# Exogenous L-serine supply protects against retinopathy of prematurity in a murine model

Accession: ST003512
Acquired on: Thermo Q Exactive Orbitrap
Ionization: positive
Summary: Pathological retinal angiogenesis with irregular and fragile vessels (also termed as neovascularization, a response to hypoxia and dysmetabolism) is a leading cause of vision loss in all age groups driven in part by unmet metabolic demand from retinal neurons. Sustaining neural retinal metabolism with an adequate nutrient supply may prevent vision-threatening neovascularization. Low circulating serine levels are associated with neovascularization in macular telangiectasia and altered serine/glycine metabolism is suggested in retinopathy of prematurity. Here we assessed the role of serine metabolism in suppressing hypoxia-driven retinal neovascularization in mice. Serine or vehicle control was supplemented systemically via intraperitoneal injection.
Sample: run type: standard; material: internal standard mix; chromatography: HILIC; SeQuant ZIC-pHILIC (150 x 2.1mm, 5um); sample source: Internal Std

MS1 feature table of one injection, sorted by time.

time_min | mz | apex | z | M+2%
4.11 | 293.0675 | 1.0e4 | - | -
4.11 | 420.9515 | 9.7e3 | - | -
4.11 | 78.3382 | 9.5e3 | - | -
4.11 | 721.6439 | 9.4e3 | - | -
4.11 | 751.5649 | 9.3e3 | - | -
4.11 | 350.0750 | 9.2e3 | - | -
4.11 | 372.1495 | 9.0e3 | - | -
4.11 | 388.3413 | 8.9e3 | - | -
4.11 | 292.0707 | 8.5e3 | - | -
4.11 | 680.4790 | 8.0e3 | - | -
4.11 | 390.9631 | 7.8e3 | - | -
4.11 | 246.0606 | 7.5e3 | - | -
4.11 | 133.9632 | 6.3e3 | - | -
4.11 | 259.1223 | 6.3e3 | - | -
4.11 | 157.0856 | 6.0e3 | - | -
4.14 | 144.9502 | 3.7e4 | - | -
4.14 | 116.0166 | 1.7e4 | - | -
4.14 | 146.9476 | 1.7e4 | - | -
4.14 | 299.2573 | 1.1e4 | - | -
4.16 | 227.1747 | 4.2e4 | 1 | -
4.16 | 149.0131 | 1.3e4 | - | -
4.16 | 266.9818 | 8.9e3 | - | -
4.16 | 139.0751 | 5.9e3 | - | -
4.18 | 267.9743 | 9.6e3 | - | -
4.18 | 283.0112 | 6.6e3 | - | -
4.20 | 352.0149 | 2.1e4 | - | -
4.20 | 155.1063 | 1.8e4 | - | -
4.20 | 415.9768 | 8.1e3 | - | -
4.22 | 212.1486 | 9.4e3 | - | -
4.25 | 235.1685 | 6.2e3 | - | -
4.25 | 103.0504 | 6.2e3 | - | -
4.27 | 110.0602 | 1.6e4 | - | -
4.27 | 296.9779 | 1.2e4 | - | -
4.27 | 200.1832 | 6.6e3 | - | -
4.29 | 234.0066 | 1.4e4 | - | -
4.31 | 233.0161 | 5.0e4 | 1 | 51
4.31 | 203.1385 | 2.4e4 | - | -
4.31 | 464.9933 | 1.1e4 | - | -
4.31 | 121.0108 | 6.9e3 | - | -
4.33 | 232.0083 | 3.3e4 | - | -
4.33 | 158.0960 | 7.8e3 | - | -
4.33 | 201.1115 | 6.3e3 | - | -
4.33 | 263.0808 | 5.9e3 | - | -
4.35 | 130.0683 | 1.5e4 | - | -
4.35 | 313.9820 | 1.2e4 | - | -
4.38 | 311.9834 | 2.3e4 | - | -
4.38 | 291.0040 | 1.3e4 | - | -
4.38 | 230.1394 | 1.2e4 | - | -
4.38 | 133.0758 | 7.8e3 | - | -
4.38 | 152.9481 | 7.7e3 | - | -
4.38 | 152.1067 | 7.6e3 | - | -
4.38 | 125.0960 | 7.5e3 | - | -
4.38 | 181.0854 | 6.5e3 | - | -
4.38 | 175.0974 | 6.2e3 | - | -
4.42 | 74.1085 | 9.5e3 | - | -
4.42 | 209.1530 | 6.9e3 | - | -
4.42 | 181.1078 | 6.1e3 | - | -
4.42 | 224.0479 | 5.9e3 | - | -
4.44 | 144.9510 | 3.1e4 | - | -
4.44 | 342.2630 | 1.2e4 | - | -
4.44 | 74.1088 | 8.5e3 | - | -
4.44 | 228.1337 | 8.4e3 | - | -
4.44 | 202.2159 | 8.3e3 | - | -
4.44 | 139.0751 | 7.1e3 | - | -
4.44 | 664.4562 | 6.4e3 | - | -
4.44 | 87.0921 | 6.4e3 | - | -
4.44 | 114.1135 | 6.3e3 | - | -
4.44 | 155.0924 | 6.2e3 | - | -
4.44 | 475.0262 | 5.9e3 | - | -
4.49 | 139.0914 | 1.4e4 | - | -
4.51 | 147.0549 | 6.8e3 | - | -
4.51 | 120.0556 | 6.4e3 | - | -
4.53 | 348.9708 | 3.7e4 | - | -
4.53 | 304.2474 | 6.1e3 | - | -
4.53 | 140.0105 | 6.0e3 | - | -
4.58 | 140.0704 | 8.1e3 | - | -
4.58 | 350.0775 | 8.0e3 | - | -
4.58 | 356.2896 | 6.5e3 | - | -
4.60 | 124.0757 | 7.7e3 | - | -
4.60 | 169.1331 | 7.0e3 | - | -
4.60 | 292.0700 | 6.7e3 | - | -
4.62 | 133.0857 | 1.4e4 | - | -
4.62 | 174.1120 | 7.3e3 | - | -
4.64 | 144.9506 | 3.6e4 | - | -
4.64 | 189.0402 | 7.4e3 | - | -
4.64 | 225.0414 | 6.6e3 | - | -
4.64 | 179.0632 | 6.5e3 | - | -
4.66 | 168.1226 | 5.7e4 | - | -
4.66 | 123.0304 | 1.3e4 | - | -
4.66 | 104.0372 | 1.2e4 | - | -
4.66 | 124.0523 | 8.0e3 | - | -
4.66 | 259.1169 | 6.9e3 | - | -
4.66 | 207.1414 | 6.8e3 | - | -
4.66 | 352.9081 | 5.9e3 | - | -
4.69 | 105.9536 | 5.5e4 | - | -
4.69 | 286.0543 | 1.5e4 | - | -
4.69 | 221.8967 | 1.1e4 | - | -
4.69 | 166.0495 | 6.3e3 | - | -
4.73 | 96.0811 | 6.9e3 | - | -
4.73 | 88.4364 | 6.1e3 | - | -
4.75 | 180.1014 | 6.1e3 | - | -
4.77 | 97.0400 | 3.8e4 | - | -
4.77 | 102.0665 | 3.5e4 | - | -
4.77 | 117.0660 | 2.9e4 | - | -
4.77 | 91.0507 | 1.8e4 | - | -
4.77 | 155.0923 | 1.2e4 | - | -
4.77 | 164.0928 | 1.0e4 | - | -
4.77 | 310.0459 | 1.0e4 | - | -
4.77 | 164.0815 | 1.0e4 | - | -
4.77 | 270.0534 | 9.1e3 | - | -
4.77 | 151.0611 | 7.7e3 | - | -
4.77 | 284.0477 | 7.6e3 | - | -
4.77 | 466.9670 | 7.0e3 | - | -
4.77 | 193.1218 | 6.2e3 | - | -
4.77 | 316.2838 | 5.9e3 | - | -
4.79 | 89.0714 | 4.2e4 | - | -
4.79 | 287.0467 | 3.2e4 | - | -
4.79 | 365.0475 | 1.9e4 | - | -
4.79 | 146.9484 | 1.5e4 | - | -
4.79 | 127.0753 | 9.7e3 | - | -
4.79 | 108.0684 | 9.1e3 | - | -
4.79 | 151.0750 | 6.9e3 | - | -
4.79 | 161.0279 | 6.3e3 | - | -
4.79 | 251.0461 | 6.1e3 | - | -
4.79 | 200.0078 | 6.0e3 | - | -
4.82 | 96.0448 | 4.3e4 | - | -
4.82 | 253.1902 | 1.3e4 | - | -
4.82 | 131.0701 | 8.2e3 | - | -
4.82 | 162.0203 | 8.0e3 | - | -
4.82 | 244.0921 | 7.7e3 | - | -
4.82 | 212.1638 | 7.4e3 | - | -
4.82 | 283.0111 | 6.0e3 | - | -
4.84 | 78.3382 | 6.8e3 | - | -
4.86 | 144.0653 | 2.6e4 | - | -
4.88 | 345.0967 | 8.1e3 | - | -
4.90 | 183.9881 | 1.6e4 | - | -
4.90 | 106.0528 | 1.2e4 | - | -
4.90 | 124.1120 | 6.4e3 | - | -
4.93 | 236.9156 | 1.7e4 | - | -
4.93 | 224.0480 | 6.4e3 | - | -
4.95 | 242.2834 | 6.3e3 | - | -
4.97 | 356.2897 | 7.0e3 | - | -
4.97 | 303.9155 | 6.4e3 | - | -
4.97 | 751.5647 | 6.3e3 | - | -
4.97 | 279.2310 | 6.2e3 | - | -
4.99 | 307.0267 | 4.7e4 | - | -
4.99 | 342.9742 | 7.6e3 | - | -
4.99 | 184.0599 | 6.7e3 | - | -
5.01 | 144.9499 | 3.5e4 | - | -
5.01 | 368.4241 | 7.3e3 | - | -
5.01 | 148.0964 | 6.3e3 | - | -
5.01 | 264.0365 | 6.1e3 | - | -
5.03 | 214.2523 | 7.1e3 | - | -
5.03 | 187.0960 | 6.6e3 | - | -
5.06 | 273.0392 | 1.4e4 | - | -
5.06 | 217.1065 | 8.5e3 | - | -
5.06 | 227.0883 | 8.1e3 | - | -
5.06 | 185.1168 | 7.8e3 | - | -
5.06 | 150.0263 | 6.8e3 | - | -
5.06 | 351.0705 | 5.9e3 | - | -
5.08 | 210.8982 | 6.1e3 | - | -
5.10 | 89.0350 | 5.3e4 | - | -
5.10 | 91.0506 | 5.0e4 | - | -
5.10 | 89.0714 | 4.8e4 | - | -
5.10 | 116.0819 | 4.6e4 | - | -
5.10 | 103.0869 | 2.4e4 | - | -
5.10 | 145.0969 | 1.8e4 | - | -
5.10 | 132.0654 | 7.9e3 | - | -
5.12 | 123.0665 | 5.4e4 | - | -
5.12 | 179.0922 | 5.2e4 | - | -
5.12 | 141.0768 | 5.1e4 | - | -
5.12 | 124.0505 | 5.0e4 | - | -
5.12 | 99.0669 | 4.6e4 | - | -
5.12 | 165.0766 | 4.2e4 | - | -
5.12 | 139.0976 | 4.2e4 | - | -
5.12 | 149.0818 | 4.1e4 | - | -
5.12 | 131.0813 | 4.0e4 | - | -
5.12 | 115.0867 | 3.8e4 | - | -
5.12 | 96.0560 | 3.7e4 | - | -
5.12 | 142.0973 | 3.7e4 | - | -
5.12 | 142.0609 | 3.7e4 | - | -
5.12 | 163.0973 | 3.4e4 | - | -
5.12 | 101.0349 | 3.3e4 | - | -
5.12 | 139.0612 | 3.3e4 | - | -
5.12 | 126.1025 | 3.2e4 | - | -
5.12 | 193.1079 | 3.2e4 | - | -
5.12 | 127.0613 | 3.2e4 | - | -
5.12 | 129.0657 | 3.2e4 | - | -
5.12 | 134.0711 | 3.1e4 | - | -
5.12 | 141.0655 | 3.0e4 | - | -
5.12 | 115.0503 | 2.8e4 | - | -
5.12 | 168.1126 | 2.8e4 | - | -
5.12 | 138.1023 | 2.6e4 | - | -
5.12 | 184.1075 | 2.5e4 | - | -
5.12 | 195.0870 | 2.4e4 | - | -
5.12 | 206.1025 | 2.4e4 | - | -
5.12 | 172.0711 | 2.3e4 | - | -
5.12 | 143.0813 | 2.3e4 | - | -
5.12 | 154.0607 | 2.3e4 | - | -
5.12 | 150.1021 | 2.2e4 | - | -
5.12 | 168.0762 | 2.2e4 | - | -
5.12 | 182.0918 | 2.2e4 | - | -
5.12 | 128.0453 | 2.1e4 | - | -
5.12 | 164.0928 | 2.0e4 | - | -
5.12 | 150.0658 | 2.0e4 | - | -
5.12 | 151.0610 | 1.6e4 | - | -
5.12 | 161.0817 | 1.4e4 | - | -
5.12 | 120.0556 | 1.3e4 | - | -
5.12 | 141.1020 | 1.3e4 | - | -
5.12 | 150.0771 | 1.2e4 | - | -
5.12 | 153.0655 | 1.2e4 | - | -
5.12 | 249.1841 | 9.4e3 | - | -
5.12 | 78.3387 | 6.9e3 | - | -
5.14 | 124.0726 | 1.9e4 | - | -
5.14 | 355.9332 | 6.5e3 | - | -
5.17 | 283.0443 | 7.7e3 | - | -
5.19 | 230.0530 | 2.1e4 | - | -
5.19 | 316.2837 | 8.1e3 | - | -
5.19 | 220.9902 | 7.9e3 | - | -
5.19 | 152.0703 | 7.6e3 | - | -
5.19 | 150.0546 | 6.9e3 | - | -
5.19 | 342.9742 | 6.9e3 | - | -
5.19 | 390.9633 | 6.4e3 | - | -
5.19 | 167.0446 | 6.1e3 | - | -
5.21 | 69.0453 | 5.4e4 | - | -
5.21 | 144.9509 | 3.4e4 | - | -
5.21 | 105.0450 | 2.1e4 | - | -
5.21 | 211.0972 | 7.0e3 | - | -
5.21 | 356.2902 | 6.2e3 | - | -
5.24 | 117.1056 | 9.5e3 | - | -
5.24 | 180.1014 | 6.3e3 | - | -
5.24 | 242.2835 | 6.0e3 | - | -
5.26 | 219.8986 | 1.1e4 | - | -
5.26 | 163.1226 | 5.9e3 | - | -
5.30 | 403.0916 | 8.0e3 | - | -
5.30 | 225.1261 | 7.3e3 | - | -
5.30 | 182.0807 | 7.3e3 | - | -
5.30 | 352.9081 | 6.1e3 | - | -
5.33 | 124.1120 | 1.3e4 | - | -
5.33 | 139.0751 | 6.5e3 | - | -
5.35 | 140.1431 | 4.1e4 | - | -
5.35 | 145.0132 | 3.7e4 | - | -
5.35 | 314.8797 | 1.8e4 | - | -
5.35 | 312.8814 | 1.5e4 | - | -
5.35 | 78.3384 | 6.4e3 | - | -
5.35 | 121.1012 | 6.0e3 | - | -
5.37 | 224.9483 | 1.2e4 | - | -
5.37 | 173.0805 | 8.4e3 | - | -
5.40 | 126.1025 | 5.4e4 | - | -
5.40 | 127.0501 | 5.3e4 | - | -
5.40 | 139.0612 | 5.0e4 | - | -
5.40 | 129.0657 | 5.0e4 | - | -
5.40 | 165.1131 | 4.9e4 | - | -
5.40 | 141.0656 | 4.9e4 | - | -
5.40 | 195.0870 | 4.8e4 | - | -
5.40 | 115.0503 | 4.7e4 | - | -
5.40 | 193.1078 | 4.7e4 | - | -
5.40 | 138.1023 | 4.6e4 | - | -
5.40 | 134.0711 | 4.3e4 | - | -
5.40 | 169.0717 | 4.2e4 | - | -
5.40 | 111.0667 | 4.1e4 | - | -
5.40 | 89.0350 | 4.1e4 | - | -
5.40 | 89.0714 | 4.0e4 | - | -
5.40 | 135.0663 | 3.9e4 | - | -
5.40 | 184.1075 | 3.9e4 | - | -
5.40 | 128.0453 | 3.8e4 | - | -
5.40 | 116.0819 | 3.8e4 | - | -
5.40 | 150.0658 | 3.8e4 | - | -
5.40 | 150.1023 | 3.7e4 | - | -
5.40 | 168.1127 | 3.5e4 | - | -
5.40 | 139.0863 | 3.3e4 | - | -
5.40 | 148.0865 | 3.1e4 | - | -
5.40 | 164.0815 | 3.1e4 | - | -
5.40 | 145.0969 | 2.9e4 | - | -
5.40 | 172.0711 | 2.7e4 | - | -
5.40 | 111.0799 | 2.6e4 | - | -
5.40 | 184.9204 | 2.5e4 | - | -
5.40 | 107.0606 | 2.5e4 | - | -
5.40 | 155.0811 | 2.4e4 | - | -
5.40 | 129.1022 | 2.2e4 | - | -
5.40 | 120.0557 | 2.2e4 | - | -
5.40 | 121.0761 | 2.1e4 | - | -
5.40 | 133.0618 | 2.1e4 | - | -
5.40 | 82.0656 | 2.0e4 | - | -
5.40 | 225.0975 | 1.8e4 | - | -
5.40 | 161.0916 | 1.8e4 | - | -
5.40 | 153.0654 | 1.6e4 | - | -
5.40 | 150.0771 | 1.4e4 | - | -
5.40 | 169.0966 | 9.4e3 | - | -
5.40 | 84.4324 | 7.0e3 | - | -
5.44 | 306.9106 | 5.1e4 | - | -
5.44 | 487.8376 | 4.1e4 | - | -
5.44 | 485.8399 | 3.4e4 | - | -
5.44 | 307.9185 | 2.2e4 | - | -
5.44 | 224.9485 | 2.0e4 | - | -
5.44 | 200.9332 | 1.9e4 | - | -
5.44 | 489.8351 | 1.3e4 | - | -
5.44 | 202.9314 | 1.1e4 | - | -
5.44 | 225.0415 | 9.8e3 | - | -
5.44 | 226.0084 | 7.2e3 | - | -
5.44 | 136.0755 | 6.8e3 | - | -
5.47 | 367.8440 | 2.1e4 | - | -
5.47 | 222.0242 | 1.6e4 | - | -
5.47 | 204.0137 | 1.4e4 | - | -
5.47 | 265.0027 | 1.2e4 | - | -
5.47 | 282.1902 | 1.0e4 | - | -
5.47 | 200.0078 | 6.7e3 | - | -
5.49 | 298.9300 | 2.2e4 | - | -
5.49 | 198.9874 | 1.8e4 | - | -
5.49 | 123.9407 | 1.3e4 | - | -
5.49 | 272.9427 | 8.3e3 | - | -
5.49 | 245.0584 | 7.8e3 | - | -
5.49 | 139.9144 | 6.5e3 | - | -
5.49 | 209.1529 | 6.2e3 | - | -
5.51 | 179.9774 | 1.3e4 | - | -
5.51 | 216.0348 | 7.6e3 | - | -
5.51 | 78.9847 | 6.8e3 | - | -
5.51 | 167.0252 | 6.6e3 | - | -
5.53 | 107.9670 | 3.9e4 | - | -
5.53 | 300.9256 | 1.2e4 | - | -
5.53 | 224.0479 | 1.0e4 | - | -
5.53 | 292.0741 | 9.0e3 | - | -
5.53 | 314.1800 | 8.4e3 | - | -
5.53 | 189.0403 | 7.7e3 | - | -
5.53 | 448.9672 | 7.5e3 | - | -
5.53 | 164.9826 | 6.8e3 | - | -
5.53 | 298.9201 | 6.6e3 | - | -
5.55 | 199.0083 | 5.7e4 | - | -
5.55 | 259.9813 | 5.6e4 | - | -
5.55 | 406.8725 | 3.0e4 | - | -
5.55 | 408.8705 | 2.9e4 | - | -
5.55 | 184.9205 | 2.9e4 | - | -
5.55 | 174.9720 | 2.9e4 | - | -
5.55 | 122.0093 | 2.7e4 | - | -
5.55 | 202.1795 | 2.4e4 | - | -
5.55 | 261.9767 | 2.4e4 | - | -
5.55 | 188.1275 | 1.4e4 | - | -
5.55 | 223.8897 | 1.2e4 | - | -
5.55 | 87.0445 | 1.1e4 | - | -
5.55 | 276.1071 | 8.6e3 | - | -
5.55 | 410.8680 | 8.4e3 | - | -
5.55 | 74.0857 | 8.2e3 | - | -
5.55 | 292.0699 | 7.7e3 | - | -
5.55 | 184.0600 | 7.2e3 | - | -
5.55 | 287.2360 | 6.9e3 | - | -
5.55 | 416.8770 | 6.9e3 | - | -
5.55 | 372.1491 | 6.1e3 | - | -
5.57 | 170.1171 | 3.6e4 | - | -
5.57 | 145.0141 | 2.6e4 | - | -
5.57 | 218.9549 | 2.3e4 | - | -
5.57 | 240.9945 | 2.3e4 | - | -
5.57 | 335.9140 | 2.0e4 | - | -
5.57 | 270.9444 | 1.6e4 | - | -
5.57 | 299.9178 | 1.1e4 | - | -
5.57 | 220.9502 | 1.0e4 | - | -
5.57 | 418.8777 | 7.6e3 | - | -
5.57 | 415.2102 | 6.2e3 | - | -
5.57 | 73.0654 | 6.0e3 | - | -
5.60 | 106.0865 | 4.6e4 | - | -
5.60 | 297.9223 | 1.9e4 | - | -
5.60 | 223.8879 | 1.5e4 | - | -
5.60 | 138.0040 | 1.4e4 | - | -
5.60 | 275.9464 | 1.1e4 | - | -
5.60 | 159.0468 | 9.4e3 | - | -
5.60 | 240.1780 | 8.0e3 | - | -
5.60 | 293.0674 | 6.1e3 | - | -
5.62 | 365.8460 | 2.1e4 | - | -
5.62 | 337.9122 | 1.1e4 | - | -
5.62 | 315.2998 | 9.8e3 | - | -
5.62 | 226.9469 | 7.5e3 | - | -
5.64 | 161.0198 | 2.2e4 | - | -
5.64 | 90.0376 | 2.0e4 | - | -
5.64 | 138.0547 | 1.3e4 | - | -
5.64 | 131.1177 | 1.0e4 | - | -
5.64 | 125.0960 | 9.8e3 | - | -
5.64 | 156.9614 | 9.6e3 | - | -
5.64 | 200.0731 | 7.8e3 | - | -
5.64 | 252.1254 | 6.4e3 | - | -
5.64 | 283.0111 | 6.2e3 | - | -
5.66 | 106.0324 | 2.8e4 | - | -
5.66 | 272.9556 | 1.0e4 | - | -
5.66 | 250.0855 | 9.5e3 | - | -
5.66 | 153.9987 | 7.7e3 | - | -
5.66 | 429.0111 | 6.5e3 | - | -
5.68 | 117.0660 | 3.4e4 | - | -
5.68 | 128.0818 | 3.1e4 | - | -
5.68 | 170.0920 | 2.9e4 | - | -
5.68 | 156.0764 | 2.9e4 | - | -
5.68 | 159.1124 | 2.7e4 | - | -
5.68 | 153.0767 | 2.5e4 | - | -
5.68 | 141.0769 | 2.3e4 | - | -
5.68 | 179.0922 | 1.9e4 | - | -
5.68 | 165.0767 | 1.5e4 | - | -
5.68 | 142.0973 | 1.2e4 | - | -
5.68 | 145.0969 | 1.1e4 | - | -
5.68 | 150.0658 | 9.0e3 | - | -
5.68 | 103.0869 | 8.7e3 | - | -
5.68 | 124.0757 | 6.0e3 | - | -
5.71 | 158.0960 | 6.8e3 | - | -
5.71 | 152.9481 | 6.2e3 | - | -
